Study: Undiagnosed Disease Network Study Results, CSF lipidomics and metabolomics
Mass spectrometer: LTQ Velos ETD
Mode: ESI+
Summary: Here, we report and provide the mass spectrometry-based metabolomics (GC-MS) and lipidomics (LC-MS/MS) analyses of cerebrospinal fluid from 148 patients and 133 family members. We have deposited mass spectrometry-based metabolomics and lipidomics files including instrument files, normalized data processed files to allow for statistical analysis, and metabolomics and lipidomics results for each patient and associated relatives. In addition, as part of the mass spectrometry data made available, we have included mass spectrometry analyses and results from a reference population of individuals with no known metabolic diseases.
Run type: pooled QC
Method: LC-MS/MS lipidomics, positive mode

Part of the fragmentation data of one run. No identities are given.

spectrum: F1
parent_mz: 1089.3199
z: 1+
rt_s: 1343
269.0104 = 15%, 270.9381 = 16%, 283.1353 = 22%, 341.0655 = 27%, 342.8378 = 4%,
355.1204 = 5%, 355.9858 = 11%, 357.1818 = 13%, 369.1299 = 14%, 371.1051 = 31%,
418.0654 = 17%, 429.0018 = 38%, 430.1036 = 21%, 431.1285 = 25%, 502.9362 = 27%,
505.1984 = 11%, 506.1451 = 31%, 573.9594 = 19%, 577.6378 = 32%, 578.9606 = 10%,
579.8908 = 54%, 670.3357 = 29%, 981.2763 = 25%, 1023.6791 = 8%, 1040.2507 = 100%,
1054.2450 = 21%, 1057.5474 = 22%

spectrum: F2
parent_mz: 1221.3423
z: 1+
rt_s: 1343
268.0824 = 17%, 281.0604 = 20%, 341.0594 = 7%, 355.1158 = 58%, 357.0242 = 19%,
370.8246 = 19%, 429.0951 = 36%, 430.1815 = 18%, 431.1181 = 44%, 446.2231 = 13%,
503.3517 = 23%, 577.3594 = 20%, 775.4836 = 12%, 846.5540 = 36%, 964.9609 = 9%,
996.6478 = 11%, 1115.8954 = 23%, 1131.8260 = 8%, 1134.2356 = 52%, 1137.6439 = 50%,
1162.5881 = 31%, 1174.0646 = 18%, 1185.5183 = 12%, 1186.5569 = 55%, 1187.2670 = 100%,
1190.1049 = 7%, 1200.3988 = 20%, 1204.2339 = 12%

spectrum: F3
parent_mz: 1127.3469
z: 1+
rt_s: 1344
341.1305 = 31%, 355.0070 = 14%, 429.2116 = 8%, 698.1207 = 56%, 832.4910 = 63%,
905.2798 = 20%, 952.0684 = 27%, 965.1647 = 59%, 1010.6448 = 48%, 1039.8716 = 95%,
1066.0183 = 15%, 1069.9463 = 100%, 1075.1785 = 11%, 1089.8469 = 18%

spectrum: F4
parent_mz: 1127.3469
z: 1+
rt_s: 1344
369.0981 = 4%, 429.2174 = 4%, 441.1937 = 16%, 765.7807 = 8%, 824.4633 = 16%,
831.3748 = 7%, 890.9677 = 24%, 905.3527 = 12%, 905.9955 = 11%, 950.9266 = 42%,
964.9716 = 14%, 1011.5292 = 4%, 1029.5378 = 5%, 1039.0510 = 100%, 1068.8226 = 40%,
1069.6982 = 18%, 1074.9854 = 3%, 1076.9207 = 8%, 1077.7521 = 18%, 1109.7551 = 27%

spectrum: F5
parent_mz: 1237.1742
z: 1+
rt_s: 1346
684.2308 = 1%, 937.0402 = 1%, 965.1016 = 2%, 967.1567 = 2%, 1010.8620 = 1%,
1012.1203 = 1%, 1012.9698 = 2%, 1027.1672 = 15%, 1100.4348 = 13%, 1101.1786 = 43%,
1113.3098 = 3%, 1114.1310 = 2%, 1115.2173 = 38%, 1117.0939 = 3%, 1119.1326 = 1%,
1130.4867 = 6%, 1131.2205 = 16%, 1189.0562 = 100%, 1189.7555 = 7%, 1201.7882 = 3%,
1203.2023 = 42%, 1204.1584 = 7%, 1205.1565 = 26%, 1220.4734 = 17%, 1221.2341 = 47%,
1221.9801 = 2%, 1223.0729 = 1%

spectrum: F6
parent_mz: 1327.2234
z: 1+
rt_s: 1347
474.9822 = 6%, 832.8527 = 4%, 967.0389 = 3%, 999.0492 = 3%, 1026.1472 = 4%,
1027.1619 = 10%, 1087.0851 = 6%, 1100.0997 = 12%, 1101.1226 = 23%, 1114.6052 = 13%,
1115.3439 = 6%, 1131.1812 = 6%, 1175.1158 = 8%, 1188.9711 = 85%, 1189.6025 = 4%,
1202.6077 = 10%, 1203.2462 = 12%, 1204.3667 = 5%, 1205.1700 = 23%, 1220.6178 = 10%,
1221.2395 = 32%, 1243.0262 = 7%, 1262.9977 = 8%, 1277.0369 = 100%, 1277.7817 = 6%,
1293.0811 = 57%, 1295.1969 = 6%, 1310.7415 = 5%

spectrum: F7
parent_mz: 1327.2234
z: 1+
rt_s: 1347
966.1341 = 4%, 1026.1400 = 8%, 1040.0592 = 5%, 1042.7792 = 4%, 1070.1875 = 7%,
1099.1270 = 4%, 1100.0013 = 25%, 1113.0416 = 5%, 1114.1312 = 23%, 1129.0378 = 4%,
1130.1128 = 13%, 1174.0194 = 7%, 1184.0463 = 3%, 1187.2291 = 12%, 1188.1433 = 58%,
1202.1865 = 25%, 1203.4984 = 11%, 1204.1621 = 21%, 1218.5057 = 4%, 1219.9849 = 30%,
1242.4946 = 7%, 1262.2120 = 5%, 1275.4774 = 19%, 1276.1910 = 100%, 1291.1937 = 12%,
1292.1798 = 54%, 1294.0479 = 8%, 1310.0435 = 4%

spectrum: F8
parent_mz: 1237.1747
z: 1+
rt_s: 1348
744.0485 = 1%, 878.0226 = 1%, 937.0925 = 1%, 952.0231 = 1%, 1011.9926 = 4%,
1025.9087 = 11%, 1099.0870 = 5%, 1100.0994 = 38%, 1100.7932 = 1%, 1113.1106 = 7%,
1114.0984 = 38%, 1115.7675 = 2%, 1130.1460 = 9%, 1188.0059 = 100%, 1188.7589 = 4%,
1201.4674 = 7%, 1202.2087 = 38%, 1203.6146 = 23%, 1204.2339 = 31%, 1205.0991 = 1%,
1218.2067 = 1%, 1219.4481 = 11%, 1220.1018 = 46%, 1220.7522 = 2%, 1237.1595 = 3%

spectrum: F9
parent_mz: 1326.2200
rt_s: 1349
742.9414 = 5%, 891.1575 = 3%, 1025.0972 = 11%, 1039.1849 = 4%, 1085.1060 = 12%,
1094.5171 = 3%, 1099.1725 = 35%, 1113.2136 = 25%, 1129.7512 = 3%, 1173.0663 = 21%,
1185.7677 = 5%, 1187.0516 = 100%, 1201.1158 = 29%, 1202.5320 = 8%, 1203.1857 = 25%,
1218.3151 = 13%, 1219.1644 = 17%, 1241.3562 = 6%, 1242.0952 = 4%, 1261.1758 = 10%,
1268.9078 = 6%, 1274.5120 = 30%, 1275.2521 = 89%, 1277.1283 = 7%, 1290.5635 = 34%,
1291.3059 = 51%, 1309.0127 = 8%, 1326.2374 = 10%

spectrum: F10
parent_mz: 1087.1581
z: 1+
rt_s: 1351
283.3182 = 2%, 311.3147 = 2%, 431.0519 = 1%, 910.0091 = 5%, 966.1563 = 5%,
966.9530 = 6%, 1003.6939 = 2%, 1014.1964 = 3%, 1030.7915 = 4%, 1039.2013 = 6%,
1054.5066 = 16%, 1055.1354 = 80%, 1061.6289 = 2%, 1070.4010 = 16%, 1071.1704 = 100%,
1071.8762 = 4%, 1073.1118 = 5%

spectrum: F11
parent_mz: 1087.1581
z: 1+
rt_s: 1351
341.0098 = 1%, 359.0945 = 1%, 702.7095 = 2%, 966.0200 = 11%, 1029.4622 = 2%,
1038.3412 = 3%, 1043.6305 = 4%, 1053.0070 = 7%, 1054.0580 = 92%, 1054.7035 = 1%,
1068.9257 = 9%, 1070.0780 = 100%, 1071.2960 = 1%

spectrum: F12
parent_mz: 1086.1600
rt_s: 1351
743.1499 = 1%, 909.8771 = 2%, 965.0987 = 11%, 998.0059 = 3%, 1051.8167 = 4%,
1053.1887 = 100%, 1054.6296 = 2%, 1067.6667 = 3%, 1068.4622 = 9%, 1069.1169 = 77%,
1070.9528 = 2%

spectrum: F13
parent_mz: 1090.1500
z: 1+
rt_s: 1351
403.0987 = 2%, 756.6042 = 2%, 770.6342 = 3%, 785.3604 = 2%, 881.0756 = 4%,
894.9114 = 2%, 901.7294 = 3%, 955.4414 = 3%, 969.1651 = 24%, 969.7779 = 4%,
972.6545 = 2%, 990.8363 = 1%, 1004.5603 = 1%, 1030.8857 = 1%, 1031.7291 = 2%,
1032.6122 = 2%, 1040.9800 = 1%, 1043.9772 = 1%, 1047.0890 = 3%, 1055.7294 = 4%,
1057.1191 = 76%, 1058.2875 = 1%, 1072.2726 = 11%, 1073.1698 = 100%, 1074.1332 = 11%,
1074.9241 = 4%

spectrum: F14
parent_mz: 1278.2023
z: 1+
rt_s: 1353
355.1304 = 6%, 747.9887 = 21%, 782.6282 = 12%, 948.6343 = 18%, 994.6721 = 7%,
1101.0514 = 18%, 1103.1925 = 100%, 1115.6093 = 24%, 1120.5897 = 28%, 1136.2665 = 25%,
1137.0522 = 21%, 1161.7234 = 47%, 1162.6941 = 51%, 1190.8352 = 37%, 1200.3627 = 10%,
1205.6331 = 18%, 1224.5857 = 23%, 1234.6423 = 8%, 1235.9497 = 37%, 1239.9094 = 62%,
1242.8865 = 28%, 1250.2289 = 10%

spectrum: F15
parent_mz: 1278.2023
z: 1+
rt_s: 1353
355.0331 = 11%, 481.3096 = 18%, 796.9374 = 15%, 899.4258 = 10%, 966.1036 = 16%,
1019.5336 = 13%, 1101.3376 = 11%, 1102.2769 = 14%, 1114.9459 = 4%, 1116.1760 = 93%,
1135.5693 = 35%, 1159.9377 = 49%, 1175.5715 = 12%, 1184.1198 = 6%, 1190.2393 = 100%,
1191.0320 = 6%, 1193.9281 = 11%, 1218.9688 = 18%, 1220.0801 = 8%, 1225.1538 = 34%,
1229.1091 = 25%, 1242.9209 = 52%, 1260.1187 = 6%, 1260.9869 = 12%

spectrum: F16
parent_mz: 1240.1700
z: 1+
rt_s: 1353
295.0304 = 3%, 883.8553 = 4%, 895.1196 = 4%, 929.0098 = 3%, 969.0241 = 3%,
1028.1879 = 5%, 1029.0885 = 4%, 1101.3975 = 3%, 1102.1671 = 10%, 1103.1787 = 45%,
1104.2003 = 3%, 1116.2898 = 4%, 1117.2008 = 41%, 1132.2233 = 4%, 1133.3268 = 5%,
1180.2003 = 3%, 1182.1592 = 5%, 1182.8668 = 6%, 1190.3608 = 12%, 1191.2114 = 100%,
1203.1947 = 6%, 1205.0646 = 27%, 1206.5028 = 22%, 1207.1849 = 67%, 1208.2434 = 5%,
1222.1208 = 22%, 1223.1385 = 66%, 1223.9282 = 3%

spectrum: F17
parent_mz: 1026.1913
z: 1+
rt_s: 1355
817.1128 = 1%, 831.1235 = 2%, 905.1152 = 24%, 919.1585 = 1%, 993.1514 = 100%,
993.8077 = 3%, 1009.1761 = 17%

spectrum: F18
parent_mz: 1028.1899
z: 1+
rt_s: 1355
818.9948 = 1%, 832.9998 = 2%, 905.0186 = 2%, 906.0722 = 5%, 907.0217 = 22%,
921.1061 = 1%, 993.6309 = 5%, 994.3797 = 25%, 995.1030 = 100%, 996.0629 = 1%,
1010.2462 = 6%, 1011.1186 = 17%

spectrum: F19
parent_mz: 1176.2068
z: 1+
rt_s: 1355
818.0781 = 3%, 877.1882 = 1%, 878.0692 = 1%, 951.3967 = 1%, 952.1205 = 4%,
965.9367 = 13%, 1039.1403 = 5%, 1040.1230 = 28%, 1053.0775 = 3%, 1054.2361 = 16%,
1070.0908 = 3%, 1128.0612 = 50%, 1129.0518 = 1%, 1142.1163 = 100%, 1144.0389 = 14%,
1144.9504 = 1%, 1159.0101 = 5%, 1160.2004 = 39%, 1161.0592 = 1%

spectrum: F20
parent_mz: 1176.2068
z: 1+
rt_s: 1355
743.0043 = 2%, 817.0148 = 3%, 831.1667 = 2%, 877.0628 = 4%, 891.0808 = 1%,
905.0339 = 2%, 950.9307 = 10%, 965.0887 = 14%, 979.0721 = 1%, 1038.9875 = 50%,
1052.9703 = 22%, 1069.1217 = 4%, 1090.6576 = 3%, 1126.9928 = 60%, 1140.4258 = 17%,
1141.1484 = 100%, 1142.9691 = 21%, 1158.2319 = 10%, 1159.1168 = 45%, 1159.7372 = 1%,
1160.6067 = 1%

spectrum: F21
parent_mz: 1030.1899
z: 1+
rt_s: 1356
147.0656 = 58%, 149.0450 = 100%, 150.0438 = 14%, 151.0414 = 24%, 221.0842 = 70%,
222.0845 = 25%, 223.0806 = 23%, 225.0428 = 17%, 281.0509 = 23%, 282.0512 = 15%,
400.9839 = 16%, 402.9817 = 24%, 462.9484 = 28%, 536.9683 = 28%, 537.9706 = 17%,
595.9352 = 16%, 596.9346 = 40%, 597.9367 = 25%, 598.9354 = 27%, 656.9041 = 17%,
657.9036 = 20%, 658.9020 = 22%, 670.9550 = 15%, 730.9232 = 74%, 731.9216 = 68%,
732.9186 = 91%, 744.9727 = 15%, 746.9717 = 20%

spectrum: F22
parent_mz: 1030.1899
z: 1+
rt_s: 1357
821.0358 = 1%, 835.2045 = 2%, 907.2098 = 4%, 908.1608 = 7%, 909.1148 = 24%,
923.2787 = 2%, 995.4399 = 4%, 996.6418 = 48%, 997.2769 = 100%, 1011.6454 = 3%,
1012.6222 = 11%, 1013.2755 = 18%

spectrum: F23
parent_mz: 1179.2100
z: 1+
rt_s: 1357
686.1693 = 2%, 819.2130 = 1%, 831.2299 = 2%, 893.6653 = 2%, 952.1949 = 2%,
953.1534 = 2%, 954.0755 = 5%, 966.7546 = 2%, 967.5335 = 2%, 968.2531 = 5%,
1040.2919 = 3%, 1041.1812 = 10%, 1042.1746 = 30%, 1042.9199 = 1%, 1055.4784 = 7%,
1056.2788 = 10%, 1058.0741 = 1%, 1072.0723 = 3%, 1130.0242 = 56%, 1130.8032 = 4%,
1141.9945 = 2%, 1143.0708 = 5%, 1144.1671 = 100%, 1145.5220 = 5%, 1146.2034 = 15%,
1161.3954 = 10%, 1162.2974 = 42%, 1162.9335 = 1%

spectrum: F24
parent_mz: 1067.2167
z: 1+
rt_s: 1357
490.2352 = 29%, 725.5381 = 46%, 736.6933 = 24%, 785.4398 = 29%, 796.6501 = 20%,
803.5450 = 40%, 812.6158 = 23%, 813.4509 = 28%, 817.0591 = 25%, 844.6102 = 31%,
900.9314 = 20%, 934.7441 = 27%, 951.6284 = 58%, 955.5283 = 76%, 957.1014 = 20%,
959.3428 = 21%, 977.3585 = 47%, 979.1936 = 22%, 982.4936 = 48%, 994.6854 = 88%,
1007.0670 = 54%, 1007.7614 = 38%, 1009.0406 = 51%, 1019.1788 = 42%, 1031.6918 = 71%,
1048.8827 = 100%, 1049.6777 = 33%, 1051.0540 = 46%

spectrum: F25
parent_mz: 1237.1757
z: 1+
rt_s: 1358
610.3951 = 7%, 631.2690 = 7%, 900.4458 = 4%, 954.8965 = 8%, 984.7071 = 7%,
1011.8222 = 10%, 1013.0295 = 13%, 1024.9452 = 6%, 1027.2140 = 8%, 1101.0865 = 51%,
1101.9132 = 5%, 1113.4122 = 6%, 1115.2697 = 37%, 1116.3362 = 12%, 1130.9731 = 44%,
1152.9015 = 20%, 1174.5365 = 10%, 1178.9705 = 6%, 1183.2057 = 4%, 1188.2517 = 12%,
1189.2595 = 95%, 1194.7566 = 7%, 1203.1251 = 26%, 1204.3385 = 31%, 1205.2500 = 100%,
1211.1252 = 4%, 1219.7634 = 16%, 1221.2994 = 48%

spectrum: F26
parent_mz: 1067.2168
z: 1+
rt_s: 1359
446.2951 = 72%, 623.3256 = 43%, 685.1397 = 38%, 719.8029 = 100%, 729.5474 = 28%,
776.7026 = 15%, 801.6354 = 18%, 805.7067 = 75%, 836.7258 = 29%, 893.2692 = 25%,
907.2120 = 19%, 926.2067 = 20%, 933.7137 = 34%, 948.4498 = 15%, 953.7998 = 54%,
968.7801 = 33%, 969.7099 = 65%, 971.7919 = 33%, 980.0452 = 43%, 981.1784 = 65%,
984.3855 = 61%, 993.0353 = 16%, 1011.7257 = 90%, 1033.6442 = 41%, 1051.4192 = 9%,
1052.0699 = 43%, 1053.5026 = 26%

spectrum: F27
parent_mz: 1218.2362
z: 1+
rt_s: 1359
487.2353 = 17%, 513.3400 = 13%, 544.2731 = 16%, 575.3604 = 55%, 593.2824 = 100%,
764.6958 = 11%, 826.6945 = 16%, 834.1553 = 12%, 923.0103 = 9%, 951.1311 = 26%,
1005.0178 = 16%, 1031.9434 = 12%, 1047.8793 = 18%, 1082.8042 = 8%, 1102.8917 = 13%,
1131.0273 = 19%, 1134.6392 = 15%, 1153.5409 = 15%, 1158.6324 = 21%, 1159.5813 = 43%,
1160.7134 = 18%, 1163.0917 = 10%, 1173.7089 = 12%, 1176.8815 = 10%, 1183.7875 = 11%,
1186.2729 = 13%, 1190.9529 = 20%, 1201.9794 = 27%

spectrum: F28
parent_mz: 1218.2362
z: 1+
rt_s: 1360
763.7031 = 20%, 822.7958 = 48%, 827.8623 = 23%, 888.6418 = 40%, 999.6995 = 34%,
1031.0360 = 14%, 1074.9314 = 33%, 1089.7302 = 33%, 1098.6954 = 50%, 1099.8696 = 39%,
1101.0225 = 29%, 1101.6853 = 19%, 1102.8083 = 68%, 1114.3232 = 28%, 1130.3204 = 89%,
1133.0322 = 96%, 1139.0112 = 16%, 1157.8417 = 74%, 1158.6663 = 40%, 1159.8615 = 24%,
1160.8500 = 46%, 1171.6038 = 28%, 1174.2173 = 24%, 1174.8691 = 32%, 1177.8927 = 46%,
1180.7043 = 15%, 1185.6464 = 21%, 1200.8372 = 100%

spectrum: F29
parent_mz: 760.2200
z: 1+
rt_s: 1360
147.0657 = 37%, 149.0448 = 63%, 207.0324 = 16%, 221.0843 = 55%, 222.0849 = 14%,
223.0798 = 10%, 225.0431 = 23%, 239.0949 = 11%, 281.0512 = 100%, 282.0516 = 42%,
283.0485 = 34%, 299.0618 = 42%, 300.0617 = 19%, 301.0587 = 17%, 326.9651 = 10%,
341.0179 = 58%, 342.0179 = 36%, 343.0157 = 33%, 355.0700 = 34%, 356.0703 = 20%,
357.0674 = 20%, 359.0284 = 28%, 360.0292 = 15%, 361.0260 = 16%, 415.0369 = 29%,
416.0371 = 28%, 417.0351 = 31%, 431.0875 = 11%

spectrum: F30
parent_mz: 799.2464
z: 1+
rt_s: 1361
110.9172 = 4%, 184.0732 = 100%, 193.1804 = 4%, 268.9715 = 5%, 369.4357 = 4%,
390.4278 = 4%, 511.7162 = 3%, 536.4594 = 4%, 649.8087 = 4%, 684.8992 = 5%,
745.2642 = 4%

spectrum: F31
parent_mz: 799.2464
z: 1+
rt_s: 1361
184.0496 = 100%, 185.0030 = 4%, 283.2289 = 2%, 504.4443 = 1%, 521.4347 = 2%,
532.4340 = 2%, 533.6205 = 2%, 539.4926 = 2%, 547.4661 = 13%, 552.8002 = 3%,
561.1172 = 2%, 563.4268 = 4%, 565.4186 = 3%, 570.5611 = 4%, 700.4665 = 1%,
707.4673 = 2%, 712.6332 = 6%, 714.6590 = 3%, 727.6836 = 4%, 738.6752 = 4%,
739.5792 = 26%, 740.8027 = 7%, 763.6909 = 5%, 765.5546 = 6%, 769.0012 = 2%,
781.7566 = 23%, 782.6814 = 5%, 788.9577 = 2%

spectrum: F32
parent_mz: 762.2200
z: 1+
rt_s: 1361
281.0447 = 78%, 282.0565 = 63%, 283.0490 = 97%, 284.0162 = 29%, 284.9956 = 14%,
299.0145 = 11%, 300.0707 = 10%, 301.0547 = 16%, 341.0800 = 8%, 341.9888 = 10%,
343.0327 = 17%, 344.0021 = 10%, 355.0516 = 9%, 356.0855 = 10%, 357.0513 = 18%,
358.0736 = 8%, 417.0300 = 7%, 429.0467 = 16%, 430.0956 = 28%, 431.0796 = 57%,
432.0687 = 43%, 433.0693 = 25%, 503.1071 = 18%, 504.1727 = 46%, 505.1225 = 100%,
506.0767 = 96%, 507.0654 = 65%, 745.1389 = 7%

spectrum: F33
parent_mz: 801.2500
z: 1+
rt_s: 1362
184.0885 = 100%, 185.0971 = 13%, 197.9828 = 4%, 208.0438 = 4%, 224.7979 = 3%,
280.9305 = 3%, 395.2521 = 2%, 430.1627 = 5%, 547.4678 = 8%, 548.5349 = 15%,
549.5047 = 8%, 601.7149 = 15%, 611.1749 = 2%, 685.6147 = 3%, 697.0633 = 2%,
714.1196 = 4%, 727.2030 = 4%, 741.7521 = 4%, 743.7791 = 3%, 765.6286 = 4%,
773.0164 = 4%, 775.9836 = 6%, 782.7411 = 43%, 783.7399 = 22%, 788.8524 = 2%

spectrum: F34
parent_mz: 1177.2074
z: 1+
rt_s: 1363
610.0593 = 1%, 818.1077 = 4%, 819.1173 = 2%, 893.1295 = 2%, 907.2452 = 1%,
953.0343 = 9%, 966.2772 = 3%, 967.1171 = 16%, 980.9519 = 2%, 983.1566 = 3%,
998.8005 = 2%, 1039.2015 = 5%, 1040.3265 = 11%, 1041.0966 = 59%, 1041.7410 = 1%,
1054.1886 = 2%, 1055.1279 = 11%, 1057.0962 = 2%, 1070.1697 = 5%, 1071.3086 = 13%,
1087.8036 = 2%, 1128.2699 = 9%, 1129.1539 = 67%, 1143.0687 = 100%, 1143.9205 = 3%,
1145.1392 = 19%, 1160.4624 = 3%, 1161.2446 = 12%

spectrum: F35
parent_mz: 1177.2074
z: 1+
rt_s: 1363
610.1082 = 4%, 743.1865 = 2%, 762.5255 = 2%, 818.1732 = 5%, 832.5097 = 2%,
863.0411 = 3%, 878.0213 = 8%, 892.0982 = 2%, 906.2205 = 2%, 951.1500 = 5%,
952.1347 = 12%, 965.1475 = 5%, 966.2266 = 14%, 1039.3805 = 14%, 1040.0865 = 67%,
1053.1277 = 3%, 1054.1725 = 13%, 1069.1345 = 6%, 1070.1776 = 16%, 1126.9384 = 4%,
1128.2003 = 59%, 1140.5823 = 5%, 1141.7095 = 28%, 1142.3534 = 100%, 1143.1901 = 2%,
1144.1453 = 13%, 1159.5487 = 3%, 1160.1995 = 17%

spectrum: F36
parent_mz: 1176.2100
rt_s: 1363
563.1783 = 1%, 669.0689 = 1%, 743.0142 = 2%, 757.0753 = 2%, 803.1429 = 2%,
817.0818 = 3%, 831.1295 = 3%, 862.9816 = 2%, 876.9542 = 3%, 891.1006 = 2%,
905.0993 = 3%, 951.0745 = 16%, 965.1589 = 18%, 1039.0211 = 82%, 1053.1211 = 24%,
1054.1483 = 1%, 1055.0601 = 1%, 1069.0150 = 19%, 1071.0276 = 1%, 1090.6155 = 1%,
1127.0870 = 76%, 1140.6122 = 40%, 1141.2892 = 100%, 1142.4432 = 4%, 1143.1716 = 13%,
1158.2502 = 3%, 1159.2346 = 19%, 1160.0737 = 2%

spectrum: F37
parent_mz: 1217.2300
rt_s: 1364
650.5929 = 34%, 741.7061 = 37%, 745.5094 = 36%, 770.6158 = 17%, 797.6990 = 35%,
819.5970 = 18%, 824.8087 = 20%, 836.8719 = 26%, 839.6969 = 51%, 877.7787 = 30%,
891.2097 = 21%, 942.2614 = 22%, 967.1764 = 27%, 983.5536 = 29%, 1039.1315 = 38%,
1040.2063 = 20%, 1041.2057 = 24%, 1046.1323 = 24%, 1055.2927 = 53%, 1085.9906 = 20%,
1097.4291 = 20%, 1098.8843 = 68%, 1100.7119 = 47%, 1102.1217 = 45%, 1129.1405 = 100%,
1132.7509 = 51%, 1159.6487 = 37%, 1187.8079 = 21%

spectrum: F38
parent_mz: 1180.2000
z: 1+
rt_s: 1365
595.1720 = 2%, 761.1416 = 2%, 953.2889 = 3%, 955.1133 = 5%, 968.2789 = 4%,
969.1795 = 13%, 1041.1422 = 6%, 1042.1514 = 10%, 1043.1034 = 43%, 1043.7185 = 3%,
1055.1761 = 2%, 1056.6724 = 3%, 1057.3079 = 17%, 1059.6342 = 2%, 1072.2117 = 8%,
1073.2532 = 9%, 1090.1923 = 2%, 1130.6121 = 17%, 1131.2378 = 53%, 1136.8844 = 2%,
1143.2928 = 4%, 1145.0374 = 100%, 1145.7009 = 8%, 1147.0323 = 15%, 1161.8557 = 5%,
1163.1648 = 19%, 1164.1162 = 2%, 1165.6848 = 2%

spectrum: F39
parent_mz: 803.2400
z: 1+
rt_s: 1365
184.0922 = 61%, 355.1296 = 14%, 401.0366 = 45%, 414.4052 = 10%, 461.0948 = 6%,
473.1853 = 14%, 489.2076 = 14%, 551.3835 = 4%, 671.5109 = 6%, 679.6527 = 30%,
680.7359 = 13%, 686.8682 = 6%, 714.9403 = 56%, 715.9804 = 23%, 718.7615 = 9%,
743.6735 = 7%, 745.5461 = 10%, 759.7076 = 100%, 760.6000 = 56%, 761.4497 = 5%,
766.0241 = 7%, 767.5773 = 8%, 768.6677 = 6%, 773.6331 = 6%, 774.6229 = 9%,
785.2907 = 21%, 785.9540 = 5%, 786.7860 = 10%

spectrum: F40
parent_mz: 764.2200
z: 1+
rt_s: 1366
281.0752 = 31%, 282.0772 = 34%, 283.0725 = 89%, 284.0496 = 48%, 285.0640 = 44%,
286.0274 = 11%, 299.1523 = 8%, 301.0692 = 13%, 302.1089 = 10%, 343.0395 = 12%,
344.0501 = 10%, 345.0038 = 11%, 357.0719 = 14%, 358.0889 = 9%, 359.1019 = 12%,
430.1683 = 8%, 431.1378 = 29%, 432.1215 = 33%, 433.1028 = 50%, 434.1069 = 21%,
435.1287 = 16%, 505.1369 = 37%, 506.1611 = 51%, 507.1356 = 100%, 508.1353 = 54%,
509.1265 = 55%, 639.7244 = 12%, 747.2575 = 10%

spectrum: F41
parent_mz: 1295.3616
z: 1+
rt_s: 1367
281.0944 = 6%, 295.3028 = 3%, 325.0919 = 4%, 327.0180 = 3%, 341.1707 = 5%,
342.0548 = 4%, 355.0493 = 25%, 356.1234 = 13%, 357.1496 = 10%, 359.0731 = 4%,
371.0978 = 6%, 372.1895 = 4%, 429.1331 = 30%, 430.0713 = 12%, 431.0582 = 12%,
445.2908 = 6%, 446.1509 = 3%, 503.1633 = 21%, 504.0933 = 8%, 505.0916 = 13%,
577.2148 = 7%, 578.1368 = 4%, 1038.8042 = 3%, 1245.2748 = 6%, 1259.1824 = 5%,
1260.0413 = 19%, 1261.1758 = 100%, 1261.7883 = 3%

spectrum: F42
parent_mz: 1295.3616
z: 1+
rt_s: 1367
281.0091 = 14%, 282.1997 = 3%, 325.0742 = 4%, 341.1113 = 9%, 342.1307 = 5%,
355.0489 = 33%, 356.0286 = 16%, 359.1106 = 4%, 371.1671 = 7%, 372.2192 = 2%,
415.2049 = 2%, 416.0887 = 2%, 429.0891 = 42%, 430.1927 = 19%, 445.1469 = 7%,
446.3751 = 2%, 503.0751 = 24%, 504.1824 = 12%, 577.1333 = 4%, 1037.0659 = 2%,
1241.4315 = 3%, 1243.0231 = 5%, 1244.3025 = 6%, 1257.9663 = 7%, 1258.9193 = 14%,
1259.5997 = 23%, 1260.2698 = 100%, 1260.8875 = 3%

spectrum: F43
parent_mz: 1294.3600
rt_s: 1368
280.9866 = 10%, 295.1004 = 3%, 324.9729 = 5%, 327.0171 = 3%, 341.0997 = 15%,
355.0365 = 46%, 355.9615 = 1%, 369.2100 = 2%, 371.0898 = 8%, 414.9424 = 2%,
429.1029 = 43%, 445.1647 = 9%, 502.3848 = 2%, 503.0944 = 27%, 519.1125 = 3%,
577.1237 = 4%, 651.1792 = 2%, 724.9547 = 3%, 889.1204 = 2%, 963.3773 = 2%,
1019.8008 = 2%, 1021.0707 = 3%, 1242.3540 = 3%, 1243.3390 = 2%, 1257.0530 = 8%,
1257.8993 = 7%, 1259.0504 = 100%, 1259.7946 = 2%

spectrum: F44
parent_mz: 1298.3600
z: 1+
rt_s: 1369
281.1353 = 13%, 325.0449 = 5%, 340.9915 = 20%, 355.1399 = 23%, 356.0686 = 9%,
357.1281 = 14%, 358.0908 = 7%, 371.3159 = 6%, 429.1641 = 11%, 430.0945 = 31%,
431.0490 = 13%, 432.0576 = 6%, 433.0297 = 4%, 446.2123 = 8%, 447.2467 = 9%,
503.0469 = 8%, 504.1478 = 6%, 505.1972 = 6%, 506.1623 = 3%, 578.0734 = 10%,
579.1714 = 5%, 581.2363 = 5%, 964.4649 = 4%, 1023.8863 = 4%, 1260.8446 = 3%,
1261.5223 = 4%, 1262.3706 = 33%, 1263.2880 = 100%

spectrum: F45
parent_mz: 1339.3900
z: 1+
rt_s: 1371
448.8665 = 6%, 541.1779 = 5%, 796.6554 = 31%, 873.8301 = 11%, 987.2899 = 16%,
1005.8066 = 10%, 1014.6419 = 8%, 1117.4551 = 15%, 1176.2130 = 20%, 1250.0011 = 26%,
1251.0510 = 100%

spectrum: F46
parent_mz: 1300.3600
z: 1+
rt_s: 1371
1264.5995 = 1%, 1265.4270 = 2%, 1300.3571 = 100%

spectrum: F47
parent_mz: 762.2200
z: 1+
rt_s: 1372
281.0198 = 71%, 282.0036 = 42%, 283.0216 = 88%, 284.0514 = 36%, 285.0725 = 21%,
299.0334 = 9%, 301.1617 = 9%, 341.0405 = 6%, 342.0820 = 10%, 343.0382 = 19%,
344.0715 = 6%, 344.9855 = 7%, 355.0989 = 10%, 357.1736 = 16%, 417.0510 = 9%,
429.0897 = 17%, 430.0723 = 31%, 431.1157 = 60%, 432.0681 = 36%, 433.1396 = 35%,
503.1851 = 8%, 504.0922 = 30%, 505.0793 = 100%, 506.0741 = 65%, 507.1520 = 85%,
638.7244 = 15%, 744.3436 = 9%, 745.2470 = 14%

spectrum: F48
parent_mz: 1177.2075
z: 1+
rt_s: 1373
509.3849 = 4%, 684.5748 = 3%, 745.1296 = 3%, 817.8810 = 3%, 854.4567 = 4%,
891.8993 = 3%, 905.4658 = 5%, 953.0458 = 6%, 965.0593 = 10%, 966.0527 = 4%,
967.1171 = 9%, 1040.1193 = 10%, 1041.1852 = 41%, 1055.1521 = 21%, 1062.7616 = 4%,
1069.1931 = 5%, 1070.0878 = 11%, 1070.9827 = 21%, 1071.6145 = 8%, 1073.9945 = 3%,
1117.0549 = 2%, 1127.9127 = 7%, 1129.1549 = 62%, 1143.2198 = 81%, 1145.1576 = 30%,
1160.4576 = 11%, 1161.2258 = 100%, 1161.9545 = 6%

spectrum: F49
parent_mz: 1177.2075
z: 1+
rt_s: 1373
509.4556 = 6%, 595.8574 = 3%, 609.1611 = 3%, 669.1412 = 2%, 849.5806 = 3%,
864.8771 = 2%, 878.0718 = 5%, 951.0878 = 10%, 952.0011 = 7%, 966.0342 = 20%,
1039.2427 = 4%, 1040.1199 = 29%, 1042.1454 = 2%, 1053.1799 = 5%, 1054.0795 = 14%,
1069.1282 = 13%, 1070.1826 = 22%, 1117.8103 = 3%, 1128.1353 = 82%, 1128.8816 = 2%,
1139.3005 = 2%, 1140.7257 = 3%, 1141.5187 = 10%, 1142.2140 = 42%, 1144.1647 = 25%,
1159.5972 = 22%, 1160.2839 = 100%, 1161.3528 = 7%

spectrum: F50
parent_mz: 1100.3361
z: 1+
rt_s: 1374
503.1064 = 7%, 737.1284 = 7%, 747.5063 = 18%, 771.5839 = 8%, 779.8676 = 7%,
802.9548 = 6%, 803.9419 = 12%, 815.6068 = 17%, 818.6191 = 8%, 823.7257 = 7%,
850.0486 = 7%, 877.3938 = 6%, 878.0930 = 24%, 923.9449 = 21%, 937.9822 = 10%,
961.6624 = 9%, 1011.0445 = 6%, 1012.0918 = 100%, 1015.6813 = 19%, 1024.0526 = 12%,
1036.6732 = 8%, 1048.9758 = 7%, 1059.2990 = 7%, 1060.2460 = 11%, 1075.9341 = 6%,
1077.7239 = 7%, 1081.9666 = 16%, 1082.8556 = 11%

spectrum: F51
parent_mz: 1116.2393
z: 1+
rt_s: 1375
442.2261 = 4%, 475.1370 = 4%, 596.1100 = 4%, 624.0767 = 4%, 772.2543 = 9%,
778.6713 = 10%, 831.9085 = 9%, 891.9548 = 10%, 905.9530 = 31%, 953.2946 = 5%,
954.9156 = 9%, 978.9517 = 8%, 980.2209 = 25%, 993.3291 = 18%, 994.2014 = 100%,
996.0031 = 6%, 1010.2603 = 16%, 1029.0400 = 4%, 1053.5638 = 5%, 1068.0117 = 51%,
1068.7678 = 5%, 1074.9609 = 17%, 1076.3002 = 5%, 1080.3164 = 8%, 1082.1349 = 28%,
1084.3064 = 16%, 1098.9139 = 13%, 1100.0830 = 51%
